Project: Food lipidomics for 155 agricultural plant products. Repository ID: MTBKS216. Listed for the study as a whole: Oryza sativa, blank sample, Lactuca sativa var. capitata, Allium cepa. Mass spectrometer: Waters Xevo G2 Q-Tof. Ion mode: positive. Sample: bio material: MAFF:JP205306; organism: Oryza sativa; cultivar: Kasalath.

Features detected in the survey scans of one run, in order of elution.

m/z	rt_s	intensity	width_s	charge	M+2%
167.071	3	6.9e2	5	-	-
204.119	3	6.2e2	2	-	-
227.203	3	7.7e2	3	-	-
237.145	3	6.8e2	4	-	-
155.071	4	1.0e3	1	-	-
149.920	4	8.8e2	2	-	-
190.958	4	1.2e3	6	-	-
276.140	4	7.5e2	3	-	-
223.132	5	6.7e2	5	-	-
269.177	5	8.2e2	6	-	-
262.162	6	8.1e2	4	-	-
276.146	6	7.2e2	2	-	-
179.106	6	6.6e2	2	-	-
197.154	6	6.4e2	2	-	-
147.933	6	1.7e3	3	-	-
205.086	6	1.2e3	6	-	-
167.110	6	1.0e3	2	-	-
201.110	6	1.0e3	2	-	-
195.136	6	9.9e2	2	-	-
211.092	6	6.9e2	4	-	-
346.219	6	5.9e2	1	-	-
227.198	6	7.6e2	2	-	-
141.092	6	7.3e2	5	-	-
304.178	6	8.3e2	4	-	-
283.153	6	7.5e2	4	-	-
251.128	7	7.7e2	3	-	-
244.154	7	8.3e2	5	-	-
237.151	7	7.5e2	4	-	-
325.200	7	6.4e2	2	-	-
255.122	7	7.3e2	5	-	-
327.183	7	6.9e2	2	-	-
225.108	8	1.0e3	6	-	-
271.155	8	7.1e2	3	-	-
195.127	8	1.1e3	3	-	-
215.132	8	6.3e2	2	-	-
171.103	9	1.5e3	6	-	-
141.088	9	7.7e2	2	-	-
194.114	9	6.3e2	3	-	-
193.142	9	6.2e2	2	-	-
167.111	9	1.0e3	2	-	-
237.181	9	5.9e2	3	-	-
188.959	9	1.1e3	4	-	-
269.173	10	9.6e2	6	-	-
181.122	10	8.4e2	3	-	-
229.106	10	7.9e2	6	-	-
419.321	10	6.5e2	1	-	-
129.102	10	8.2e2	2	-	-
215.162	10	7.6e2	2	-	-
243.115	10	6.7e2	3	-	-
221.115	10	6.6e2	3	-	-
227.097	10	6.6e2	2	-	-
309.231	10	6.4e2	2	-	-
155.072	10	6.0e2	2	-	-
205.089	10	1.2e3	3	-	-
391.279	10	8.7e2	2	-	-
157.084	10	6.1e2	2	-	-
253.145	11	8.8e2	3	-	-
139.076	11	1.2e3	2	-	-
288.182	11	1.2e3	3	-	-
193.121	11	6.1e2	7	-	-
209.114	11	1.4e3	3	-	-
260.147	11	1.3e3	3	-	-
271.151	11	7.6e2	2	-	-
285.175	11	6.2e2	3	-	-
169.117	11	7.9e2	3	-	-
225.113	12	1.3e3	5	-	-
304.180	12	6.7e2	2	-	-
245.141	12	5.9e2	3	-	-
195.110	12	5.9e2	2	-	-
111.082	12	5.9e2	9	-	-
237.144	12	5.9e2	6	-	-
244.151	12	1.0e3	2	-	-
272.191	12	7.8e2	2	-	-
239.156	12	6.7e2	2	-	-
171.142	12	6.6e2	3	-	-
257.136	12	6.4e2	2	-	-
228.196	12	1.5e3	3	-	-
243.123	12	8.2e2	3	-	-
241.145	12	5.9e2	4	-	-
223.136	12	8.0e2	2	-	-
171.149	13	1.3e3	9	-	-
391.285	13	9.6e2	2	-	-
246.169	13	8.9e2	5	-	-
270.247	14	8.4e2	2	-	-
129.103	14	6.0e2	5	-	-
239.130	14	1.1e3	4	-	-
215.131	14	9.0e2	4	-	-
269.179	14	8.6e2	4	-	-
153.094	14	6.8e2	8	-	-
269.248	15	1.7e3	4	-	-
213.112	15	1.6e3	13	-	-
250.180	15	1.2e3	3	-	-
245.136	15	1.1e3	4	-	-
351.175	15	8.1e2	4	-	-
283.112	15	7.6e2	6	-	-
256.162	15	7.0e2	7	-	-
279.192	15	6.7e2	5	-	-
237.111	15	6.3e2	9	-	-
170.084	15	1.4e3	4	-	-
253.179	15	1.3e3	4	1	-
134.119	15	1.2e3	5	-	-
227.201	15	1.2e3	5	-	-
209.119	15	1.1e3	12	-	-
255.197	15	1.1e3	4	-	-
295.156	15	1.0e3	4	-	-
244.158	15	9.7e2	4	-	-
239.161	15	8.9e2	4	-	-
323.139	15	8.6e2	3	-	-
267.132	15	8.5e2	5	-	-
225.074	15	8.4e2	5	-	-
152.071	15	7.8e2	4	-	-
309.132	15	7.5e2	3	-	-
271.153	15	7.5e2	3	-	-
309.171	15	7.1e2	9	-	-
267.157	16	1.6e3	4	-	-
239.127	16	1.3e3	3	-	-
215.125	16	1.2e3	4	-	-
185.118	16	1.2e3	17	-	-
288.180	16	1.1e3	5	1	-
201.113	16	1.1e3	12	-	-
187.093	16	8.8e2	5	-	-
225.151	16	8.6e2	7	-	-
281.174	16	8.5e2	5	-	-
199.096	16	8.3e2	10	-	-
273.169	16	7.7e2	4	-	-
181.089	16	7.6e2	9	-	-
255.122	16	7.1e2	10	-	-
277.179	16	6.7e2	4	-	-
217.107	16	6.3e2	5	-	-
211.095	17	1.7e3	5	-	-
167.107	17	1.3e3	4	-	-
203.055	17	9.0e2	5	-	-
215.163	17	8.0e2	5	-	-
133.088	17	7.7e2	2	-	-
271.188	17	6.7e2	4	-	-
295.191	17	6.5e2	4	-	-
135.100	17	1.5e3	4	-	-
117.091	17	1.2e3	4	-	-
241.104	17	7.5e2	6	-	-
205.065	17	7.1e2	4	-	-
283.151	17	7.0e2	6	-	-
285.134	17	6.6e2	8	-	-
135.104	18	1.7e3	4	-	-
181.084	18	1.1e3	3	-	-
153.091	18	9.4e2	22	-	-
114.092	18	8.3e2	6	-	-
155.155	18	6.1e2	7	-	-
183.136	18	6.0e2	7	-	-
172.134	19	1.1e3	6	-	-
251.188	19	9.2e2	5	-	-
209.202	19	8.5e2	5	-	-
880.313	19	8.2e2	3	-	-
143.104	19	7.8e2	2	-	-
268.104	19	1.3e3	4	-	-
243.137	19	1.1e3	4	-	-
195.102	19	8.4e2	12	-	-
171.102	19	1.3e3	8	-	-
209.197	19	1.3e3	4	-	-
167.109	19	1.2e3	8	-	-
318.195	19	1.1e3	1	-	-
251.186	20	1.3e3	5	-	-
253.144	20	1.1e3	4	-	-
880.291	20	9.5e2	4	-	-
179.107	20	9.0e2	2	-	-
227.207	20	6.7e2	3	-	-
867.207	20	6.2e2	8	-	-
272.153	21	1.1e3	4	-	-
101.060	21	1.0e3	4	-	-
133.101	21	9.2e2	4	-	-
169.124	21	8.9e2	6	-	-
227.164	21	8.3e2	2	-	-
127.074	21	6.2e2	10	-	-
151.112	21	1.0e3	4	-	-
243.122	21	8.0e2	4	-	-
133.105	21	7.3e2	3	-	-
212.166	21	6.0e2	2	-	-
141.092	21	1.1e3	9	-	-
211.100	21	1.0e3	3	-	-
239.166	21	8.6e2	4	-	-
285.171	21	6.9e2	9	-	-
209.152	22	6.9e2	4	-	-
241.143	22	1.1e3	17	-	-
183.139	22	1.0e3	2	-	-
283.159	22	8.1e2	1	-	-
193.123	22	7.5e2	3	-	-
176.072	22	6.4e2	6	-	-
190.959	22	1.1e3	9	-	-
207.163	22	8.9e2	3	-	-
351.221	22	8.2e2	2	-	-
260.185	22	6.4e2	2	-	-
181.125	22	6.2e2	3	-	-
165.091	22	6.0e2	9	-	-
227.190	22	1.4e3	1	-	-
246.170	22	1.2e3	4	-	-
185.082	22	8.3e2	1	-	-
318.190	22	7.1e2	3	-	-
199.138	22	6.8e2	4	-	-
259.116	22	6.0e2	2	-	-
119.091	23	8.5e2	5	-	-
111.080	23	6.6e2	2	-	-
213.150	23	1.2e3	7	-	-
187.129	23	7.4e2	6	-	-
163.076	23	6.9e2	4	-	-
214.181	23	1.6e3	6	-	-
129.100	23	1.1e3	3	-	-
266.176	23	9.7e2	3	-	-
187.097	23	9.4e2	14	-	-
237.149	23	8.9e2	4	-	-
212.168	23	5.8e2	2	-	-
197.154	24	1.5e3	6	-	-
267.152	24	1.4e3	2	-	-
269.177	24	6.8e2	2	-	-
169.124	24	6.0e2	9	-	-
205.081	24	1.1e3	1	-	-
285.168	24	1.1e3	2	-	-
179.106	24	6.1e2	9	-	-
199.099	24	9.9e2	3	-	-
223.134	24	9.1e2	2	-	-
244.156	24	8.8e2	4	-	-
245.161	24	7.6e2	2	-	-
195.138	24	1.1e3	9	-	-
181.123	24	7.8e2	6	-	-
195.121	24	6.4e2	7	-	-
139.112	24	6.1e2	3	-	-
239.127	25	1.5e3	6	-	-
197.123	25	7.6e2	8	-	-
227.183	25	1.2e3	3	-	-
267.148	25	7.1e2	3	-	-
215.129	25	6.2e2	6	-	-
271.154	25	7.7e2	6	-	-
137.101	25	7.5e2	5	-	-
201.113	26	1.1e3	12	-	-
267.161	26	1.0e3	5	-	-
199.134	26	6.6e2	4	-	-
139.073	26	6.3e2	2	-	-
170.131	26	1.1e3	3	-	-
269.137	26	1.1e3	12	-	-
243.127	26	6.6e2	3	-	-
127.113	26	6.1e2	6	-	-
288.184	27	1.2e3	4	-	-
206.148	27	7.6e2	3	-	-
229.143	27	1.6e3	11	1	-
211.172	27	1.4e3	5	-	-
193.161	27	1.1e3	5	-	-
244.152	27	1.0e3	3	-	-
175.149	27	8.5e2	6	-	-
318.187	27	7.2e2	6	-	-
188.958	28	1.4e3	23	-	-
250.180	28	1.4e3	4	-	-
185.111	28	7.7e2	5	-	-
170.127	28	1.3e3	4	-	-
177.056	28	1.0e3	7	-	-
199.179	28	9.1e2	3	-	-
227.199	28	9.1e2	9	-	-
257.142	28	7.6e2	5	-	-
213.152	29	8.7e2	6	-	-
239.167	29	6.3e2	4	-	-
274.168	29	6.0e2	3	-	-
171.103	29	1.1e3	14	-	-
251.127	29	7.6e2	10	-	-
227.204	29	7.1e2	10	-	-
113.059	29	6.1e2	10	-	-
251.185	30	1.4e3	3	-	-
185.123	30	8.0e2	4	-	-
223.130	30	6.2e2	4	-	-
269.248	31	1.0e3	8	-	-
103.957	31	7.8e2	6	-	-
228.133	31	7.5e2	9	-	-
262.161	31	7.3e2	4	-	-
272.188	31	6.4e2	5	-	-
257.171	31	5.9e2	7	-	-
229.105	31	1.1e3	4	-	-
255.125	31	7.6e2	6	-	-
258.133	31	5.9e2	3	-	-
115.076	32	1.2e3	3	-	-
187.092	32	8.0e2	4	-	-
304.176	32	6.5e2	6	-	-
285.169	32	5.9e2	5	-	-
195.099	32	7.4e2	2	-	-
237.149	32	6.6e2	3	-	-
255.159	33	1.3e3	8	-	-
139.050	33	1.1e3	4	-	-
251.162	33	7.5e2	3	-	-
244.157	33	1.2e3	8	-	-
251.180	33	7.5e2	3	-	-
245.141	33	6.5e2	3	-	-
199.096	33	6.0e2	6	-	-
111.081	33	8.8e2	3	-	-
185.119	33	8.3e2	3	-	-
253.145	33	7.8e2	11	-	-
295.186	33	7.6e2	1	-	-
199.101	33	6.0e2	4	-	-
274.162	34	9.4e2	3	-	-
204.139	34	9.2e2	5	-	-
253.142	34	7.3e2	4	-	-
254.211	34	7.0e2	2	-	-
155.974	34	6.7e2	2	-	-
205.086	34	1.2e3	8	-	-
103.954	34	1.1e3	1	-	-
211.099	34	8.3e2	2	-	-
246.171	34	9.4e2	7	-	-
243.122	34	9.0e2	6	-	-
229.145	34	1.1e3	2	-	-
391.285	34	8.9e2	9	1	-
237.146	34	6.5e2	3	-	-
201.117	35	1.0e3	2	-	-
195.142	35	8.3e2	5	-	-
217.107	35	5.9e2	2	-	-
249.206	35	1.7e3	6	-	-
267.124	35	7.4e2	2	-	-
137.092	35	6.2e2	2	-	-
139.112	35	5.9e2	6	-	-
170.130	35	1.5e3	5	-	-
141.087	35	8.1e2	3	-	-
295.190	35	6.2e2	2	-	-
225.146	35	6.2e2	2	-	-
255.156	35	1.6e3	3	-	-
171.149	35	1.2e3	8	-	-
185.079	35	9.8e2	2	-	-
169.122	35	8.7e2	2	-	-
215.022	35	6.3e2	3	-	-
127.075	35	5.9e2	2	-	-
195.103	36	9.1e2	2	-	-
309.199	36	6.6e2	2	-	-
244.194	36	8.1e2	1	-	-
111.085	36	6.9e2	3	-	-
201.114	36	9.3e2	5	-	-
113.062	36	6.8e2	2	-	-
195.126	36	8.4e2	4	-	-
211.094	36	7.6e2	5	-	-
190.960	37	9.9e2	2	-	-
271.190	37	6.4e2	4	-	-
241.145	37	1.2e3	4	-	-
185.120	37	9.5e2	3	-	-
257.216	37	9.0e2	1	-	-
269.176	37	8.5e2	7	-	-
213.147	37	7.3e2	1	-	-
302.197	37	6.4e2	1	-	-
260.150	37	1.3e3	9	-	-
239.127	37	1.0e3	5	1	-
171.099	38	9.1e2	8	-	-
119.085	38	8.5e2	1	-	-
267.119	38	7.0e2	2	-	-
153.090	38	9.8e2	3	-	-
257.139	39	6.4e2	4	-	-
193.123	39	1.1e3	4	-	-
195.138	39	1.1e3	3	-	-
274.166	39	9.2e2	6	-	-
253.144	39	9.1e2	4	-	-
244.152	39	8.7e2	3	-	-
187.100	39	7.0e2	3	-	-
181.085	39	6.8e2	7	-	-
127.077	39	5.9e2	7	-	-
213.151	39	9.6e2	6	-	-
223.134	39	9.2e2	5	-	-
215.127	39	7.3e2	2	-	-
125.098	39	5.9e2	3	-	-
253.112	39	9.2e2	2	-	-
204.123	39	6.4e2	1	-	-
246.176	40	6.6e2	2	-	-
225.115	40	9.1e2	5	-	-
275.165	40	7.9e2	2	-	-
190.957	40	9.2e2	4	-	-
187.129	40	6.4e2	4	-	-
260.153	40	1.1e3	2	-	-
205.089	41	1.1e3	3	-	-
213.110	41	1.1e3	2	-	-
227.196	41	7.5e2	2	-	-
194.116	41	7.3e2	2	-	-
304.171	41	7.2e2	5	-	-
255.193	41	6.9e2	5	-	-
234.142	41	6.4e2	2	-	-
225.184	41	6.0e2	2	-	-
155.069	41	6.0e2	4	-	-
267.160	41	8.1e2	2	-	-
197.117	41	1.3e3	5	-	-
274.164	41	1.1e3	2	-	-
141.093	41	8.4e2	2	-	-
167.108	41	1.5e3	2	-	-
199.097	41	1.3e3	3	-	-
155.073	41	8.3e2	5	-	-
318.194	41	7.7e2	5	-	-
262.163	42	1.0e3	2	-	-
213.120	42	9.6e2	3	-	-
288.176	42	8.5e2	6	-	-
265.147	42	7.9e2	2	-	-
209.158	42	5.9e2	2	-	-
295.187	42	1.3e3	2	-	-
251.165	42	1.1e3	2	-	-
269.138	42	9.9e2	9	-	-
185.121	42	8.1e2	1	-	-
187.096	42	6.4e2	4	-	-
171.155	42	5.9e2	3	-	-
251.185	42	1.1e3	5	-	-
170.088	42	5.9e2	2	-	-
197.156	42	8.0e2	5	-	-
272.148	42	7.7e2	4	-	-
285.169	42	7.0e2	4	-	-
201.112	43	1.2e3	14	-	-
246.171	43	1.0e3	4	-	-
